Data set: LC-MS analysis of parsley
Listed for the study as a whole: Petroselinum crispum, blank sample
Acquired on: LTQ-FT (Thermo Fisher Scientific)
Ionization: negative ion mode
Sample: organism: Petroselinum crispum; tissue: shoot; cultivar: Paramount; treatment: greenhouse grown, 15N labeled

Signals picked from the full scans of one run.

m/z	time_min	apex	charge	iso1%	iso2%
1236.3633	56.57	2.6e4	-	-	-
246.2799	56.57	2.3e4	-	-	-
612.3785	56.57	2.0e4	-	-	-
526.2121	56.57	1.9e4	-	-	-
650.0287	56.57	1.9e4	-	-	-
581.6083	56.57	1.8e4	-	-	-
123.0368	56.61	6.6e4	-	-	-
427.1405	56.61	6.5e4	1	25	-
1231.4051	56.61	5.1e4	1	46	-
1231.2627	56.61	4.9e4	1	79	-
647.1988	56.61	4.3e4	1	38	-
617.9888	56.61	2.4e4	-	-	-
553.1728	56.61	2.4e4	1	35	-
123.2376	56.61	2.1e4	-	-	-
1231.2091	56.61	1.8e4	-	-	-
442.0320	56.61	1.8e4	-	-	-
1231.4494	56.61	1.7e4	1	50	-
675.1937	56.65	5.6e4	1	43	-
613.9301	56.65	4.6e4	-	-	-
1467.4224	56.65	4.1e4	2	183	-
615.1318	56.65	3.0e4	1	50	-
442.0372	56.65	2.7e4	-	-	-
1263.3758	56.68	4.4e4	1	81	-
1438.4032	56.68	3.2e4	2	190	-
425.1459	56.68	2.7e4	-	-	-
615.1135	56.68	2.0e4	1	53	-
1277.3212	56.72	3.9e4	1	78	-
1017.3635	56.72	3.3e4	1	48	-
356.4856	56.72	1.6e4	-	-	-
943.2685	56.76	7.3e4	1	51	-
650.0503	56.76	6.6e4	-	-	-
1409.8823	56.76	4.9e4	-	-	-
163.0403	56.76	4.5e4	-	-	-
1173.3631	56.76	3.6e4	1	66	-
442.0419	56.76	3.2e4	-	-	-
1004.6155	56.76	2.5e4	-	-	-
502.3178	56.76	2.3e4	-	-	-
381.0697	56.76	2.2e4	-	-	-
1227.2237	56.76	1.9e4	-	-	-
581.6295	56.79	7.5e4	-	-	-
1452.3799	56.79	6.5e4	2	200	-
526.2370	56.79	6.4e4	-	-	-
1381.3261	56.79	5.6e4	-	-	-
613.9399	56.79	5.6e4	-	-	-
690.6812	56.79	5.0e4	-	-	-
736.7266	56.79	4.7e4	-	-	-
552.5475	56.79	4.4e4	-	-	-
1105.0746	56.79	4.1e4	-	-	-
850.0673	56.79	3.2e4	-	-	-
920.9022	56.79	2.2e4	-	-	-
1380.3608	56.82	4.9e4	2	111	-
1029.2119	56.82	2.0e4	-	-	-
470.1545	56.84	6.0e4	-	-	-
1144.2905	56.84	2.6e4	2	126	-
557.0937	56.84	2.3e4	-	-	-
1030.2321	56.84	2.0e4	-	-	-
581.6394	56.87	7.7e4	-	-	-
526.2449	56.87	6.8e4	-	-	-
1351.3382	56.87	6.4e4	2	159	-
514.1357	56.87	5.1e4	-	-	-
111.4281	56.87	4.2e4	-	-	-
557.0982	56.87	3.7e4	1	41	-
526.2610	56.87	2.7e4	-	-	-
381.0746	56.87	2.5e4	-	-	-
1117.1776	56.87	2.0e4	-	-	-
581.6493	56.90	9.2e4	-	-	-
650.0770	56.90	8.0e4	-	-	-
613.9625	56.90	6.5e4	-	-	-
789.3701	56.90	3.4e4	-	-	-
471.1228	56.90	2.9e4	-	-	-
409.3139	56.90	2.7e4	-	-	-
557.0907	56.90	1.9e4	-	-	-
1113.1684	56.90	1.8e4	-	-	-
526.2550	56.94	8.8e4	-	-	-
480.4934	56.94	6.6e4	-	-	-
1116.3243	56.94	6.5e4	1	45	-
552.5672	56.94	5.7e4	-	-	-
1105.1080	56.94	5.5e4	-	-	-
409.3101	56.94	3.8e4	-	-	-
514.1305	56.94	2.2e4	-	-	-
655.1073	56.94	1.9e4	-	-	-
561.1416	56.94	1.9e4	-	-	-
557.0818	56.94	1.6e4	-	-	-
557.0766	56.94	1.6e4	-	-	-
1116.1989	56.99	7.5e4	-	-	-
526.2381	56.99	5.4e4	-	-	-
557.1586	56.99	3.2e4	-	-	-
513.1503	56.99	2.9e4	1	42	-
307.0829	56.99	1.9e4	-	-	-
473.1376	56.99	1.9e4	-	-	-
557.2115	56.99	1.7e4	-	-	-
526.2474	57.03	7.8e4	-	-	-
650.0661	57.03	7.3e4	-	-	-
223.0615	57.03	6.9e4	-	-	-
163.0398	57.03	6.9e4	-	-	-
613.9512	57.03	6.4e4	-	-	-
1395.2350	57.03	2.8e4	-	-	-
1394.2620	57.03	2.8e4	2	143	-
350.0968	57.03	2.6e4	-	-	-
1115.0583	57.03	2.2e4	3	135	-
557.1736	57.03	2.1e4	-	-	-
1116.3915	57.03	1.7e4	-	-	-
557.0869	57.03	1.7e4	-	-	-
1114.9836	57.03	1.6e4	2	78	-
1115.1723	57.07	9.9e4	1	69	-
581.6164	57.07	7.2e4	-	-	-
526.2255	57.07	6.9e4	-	-	-
650.0386	57.07	6.7e4	-	-	-
1381.2994	57.07	5.4e4	-	-	-
1115.3510	57.07	5.3e4	1	55	19
480.4770	57.07	4.8e4	-	-	-
111.4281	57.07	4.7e4	-	-	-
409.2946	57.07	3.5e4	-	-	-
223.2622	57.07	3.5e4	-	-	-
1004.5988	57.07	2.7e4	-	-	-
920.8845	57.07	2.6e4	-	-	-
559.4401	57.07	2.5e4	-	-	-
381.0678	57.07	2.4e4	-	-	-
1115.0734	57.07	2.4e4	3	127	-
1115.4110	57.07	2.3e4	1	71	-
502.3150	57.07	2.1e4	-	-	-
554.8382	57.07	2.1e4	-	-	-
1115.0435	57.07	2.1e4	3	172	-
1114.9539	57.07	1.7e4	2	122	-
356.4828	57.07	1.7e4	-	-	-
163.0402	57.10	6.6e4	-	-	-
1124.5600	57.10	3.8e4	-	-	-
1106.1202	57.10	3.1e4	-	-	-
557.1544	57.10	2.7e4	-	-	-
442.0268	57.10	2.6e4	-	-	-
1115.0883	57.10	2.6e4	-	-	-
557.1623	57.10	2.4e4	-	-	-
1115.4262	57.10	2.4e4	1	68	-
1125.5794	57.10	2.0e4	-	-	-
1114.2644	57.10	1.9e4	-	-	-
471.1225	57.10	1.8e4	-	-	-
690.6584	57.13	4.3e4	-	-	-
655.0988	57.13	2.5e4	-	-	-
480.4698	57.16	4.7e4	-	-	-
513.1527	57.16	2.4e4	-	-	-
409.2887	57.16	2.2e4	-	-	-
557.1697	57.16	1.7e4	-	-	-
836.1997	57.20	3.5e4	2	133	-
850.0669	57.20	2.8e4	-	-	-
381.0719	57.20	2.0e4	-	-	-
789.3493	57.20	2.0e4	-	-	-
920.9010	57.20	1.6e4	-	-	-
581.6622	57.24	4.0e4	-	-	-
650.0885	57.24	3.7e4	-	-	-
526.2597	57.24	3.0e4	-	-	-
350.0969	57.24	2.4e4	-	-	-
581.6417	57.27	4.4e4	-	-	-
650.0698	57.27	4.1e4	-	-	-
613.9541	57.27	3.3e4	-	-	-
1381.3527	57.27	3.0e4	-	-	-
480.4893	57.27	2.9e4	-	-	-
1277.3222	57.27	2.8e4	1	64	-
690.6979	57.27	2.8e4	-	-	-
736.7436	57.27	2.6e4	-	-	-
442.0511	57.27	2.2e4	-	-	-
739.2093	57.27	2.1e4	-	-	-
1105.0975	57.27	2.1e4	-	-	-
409.3068	57.27	2.1e4	-	-	-
655.1069	57.27	1.9e4	-	-	-
1169.1869	57.31	4.1e4	1	68	28
1137.2501	57.31	3.7e4	1	44	-
1153.2212	57.31	3.2e4	1	68	27
1191.3878	57.31	3.0e4	1	65	-
1207.2795	57.31	2.3e4	1	54	17
1168.1791	57.31	2.2e4	-	-	-
1139.2216	57.31	1.8e4	1	42	-
675.1939	57.35	3.4e4	1	35	-
1389.3757	57.44	1.9e4	1	70	40
787.2454	57.47	5.7e4	1	38	12
979.3251	57.60	3.0e4	1	51	16
1189.2680	57.64	6.5e4	1	61	24
587.1409	57.64	4.0e4	1	31	5
933.3191	57.64	3.4e4	1	45	16
543.1514	57.64	2.0e4	1	28	-
572.1355	57.68	8.1e4	2	60	-
801.2033	57.76	9.7e4	1	39	8
571.1461	57.76	1.7e4	1	22	99
601.1567	57.76	1.7e4	2	58	-
731.1826	57.89	2.6e4	1	33	7
855.2353	57.93	5.2e4	1	38	11
833.2504	58.10	7.6e4	1	38	9
603.2394	58.23	5.0e4	1	34	4
613.2503	58.23	1.8e4	1	34	-
629.2448	58.31	1.7e4	1	30	-
817.2555	58.36	3.4e4	1	34	9
895.3026	58.44	2.2e4	1	48	17
937.4414	58.49	3.3e4	1	62	12
427.1401	58.53	1.7e4	1	20	-
307.0827	58.57	1.8e4	-	-	-
357.1922	58.61	2.2e4	1	15	-
933.3186	58.65	6.5e4	1	52	16
1205.3354	58.65	4.3e4	1	64	25
665.2763	58.69	3.4e4	1	36	7
587.1411	58.73	2.2e4	1	28	-
857.2516	58.82	5.0e4	1	42	11
